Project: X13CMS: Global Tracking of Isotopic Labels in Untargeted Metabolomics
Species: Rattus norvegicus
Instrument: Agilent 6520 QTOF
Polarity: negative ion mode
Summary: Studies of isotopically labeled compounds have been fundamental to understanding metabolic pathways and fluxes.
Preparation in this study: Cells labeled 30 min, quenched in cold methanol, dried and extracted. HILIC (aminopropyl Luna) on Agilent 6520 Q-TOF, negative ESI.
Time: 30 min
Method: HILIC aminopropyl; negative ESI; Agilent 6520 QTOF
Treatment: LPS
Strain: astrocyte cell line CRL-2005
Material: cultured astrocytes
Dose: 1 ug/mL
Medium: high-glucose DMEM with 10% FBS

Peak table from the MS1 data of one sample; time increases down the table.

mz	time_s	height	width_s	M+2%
167.069	1528	2.4e3	27	-
311.063	1528	2.3e3	32	-
505.052	1529	2.5e3	57	-
313.182	1531	1.0e4	42	-
157.993	1532	7.3e3	136	-
325.070	1532	6.3e3	102	-
241.084	1532	6.2e3	77	-
329.155	1532	5.8e3	46	-
407.078	1532	4.2e3	64	-
267.089	1532	2.4e3	23	-
309.102	1534	6.5e3	76	-
356.182	1534	4.9e3	68	-
294.961	1534	2.7e3	127	-
244.077	1535	3.0e3	56	-
352.941	1535	2.4e3	91	-
434.944	1535	2.3e3	41	-
238.992	1536	1.0e4	148	-
336.968	1536	5.6e3	122	-
228.102	1536	4.7e3	63	-
256.084	1536	3.6e3	63	-
371.181	1538	7.1e3	65	-
418.971	1538	3.7e3	101	-
358.169	1538	3.2e3	74	-
391.104	1539	2.7e3	78	-
341.048	1539	2.5e3	31	-
257.075	1540	8.0e3	14	-
225.096	1541	9.9e3	40	-
245.064	1541	3.4e3	27	-
279.040	1541	2.2e3	8	-
285.098	1542	5.1e3	486	-
254.962	1543	4.2e3	284	-
402.997	1544	3.5e3	99	-
211.061	1546	3.2e3	80	-
399.221	1546	2.6e3	47	-
320.994	1547	8.1e3	131	-
283.066	1547	2.7e3	39	-
267.090	1547	2.3e3	17	-
263.065	1549	2.5e3	75	-
278.983	1550	3.5e3	172	-
196.983	1551	4.4e3	250	-
441.231	1551	2.5e3	74	-
257.070	1552	8.1e3	66	-
185.085	1552	5.4e3	108	-
193.052	1553	9.6e3	155	-
146.045	1554	8.1e3	38	-
340.109	1554	2.2e3	10	-
270.070	1555	5.4e3	23	-
909.312	1555	3.0e3	37	-
427.217	1555	2.2e3	43	-
331.176	1556	2.5e3	88	-
325.156	1557	7.0e3	88	-
227.197	1558	3.1e3	130	-
192.068	1566	3.2e3	127	-
343.149	1567	2.6e3	70	-
161.044	1569	3.0e3	152	-
267.086	1570	2.5e3	60	-
376.960	1575	2.2e3	79	-
262.954	1577	2.3e3	64	-
118.050	1578	6.7e3	157	-
270.079	1578	3.0e3	9	-
305.021	1581	6.4e3	176	-
300.110	1581	2.5e3	100	-
258.984	1583	2.5e3	14	-
250.075	1584	2.3e3	79	-
225.085	1587	2.2e3	12	-
114.980	1588	4.6e3	305	-
360.984	1591	2.5e3	30	-
301.094	1595	7.9e3	109	-
194.982	1596	2.5e3	19	-
181.007	1598	6.9e3	343	-
269.085	1598	5.5e3	83	-
315.111	1598	3.6e3	75	-
275.104	1598	2.4e3	40	-
299.081	1599	2.3e3	28	-
151.025	1602	1.0e4	66	-
263.007	1606	3.0e3	66	-
192.955	1609	5.0e3	469	-
194.985	1609	2.2e3	26	-
144.987	1618	2.6e3	123	-
640.274	1629	2.4e3	224	-
257.063	1631	3.4e3	36	-
293.047	1632	2.2e3	128	-
325.058	1633	4.3e3	97	-
315.101	1634	3.3e3	76	-
287.065	1639	2.7e3	24	-
194.986	1639	2.2e3	15	-
308.039	1639	2.2e3	34	-
196.070	1640	3.3e3	51	-
299.077	1641	3.0e3	76	-
83.025	1644	4.7e3	153	-
136.033	1650	4.7e3	101	-
263.007	1650	2.3e3	8	-
149.050	1660	2.4e3	159	-
157.113	1662	2.2e3	35	-
247.039	1675	2.2e3	93	-
263.002	1678	2.7e3	8	-
142.981	1683	3.5e3	9	-
217.008	1683	2.9e3	44	-
143.022	1685	3.2e3	9	-
143.010	1690	3.8e3	14	-
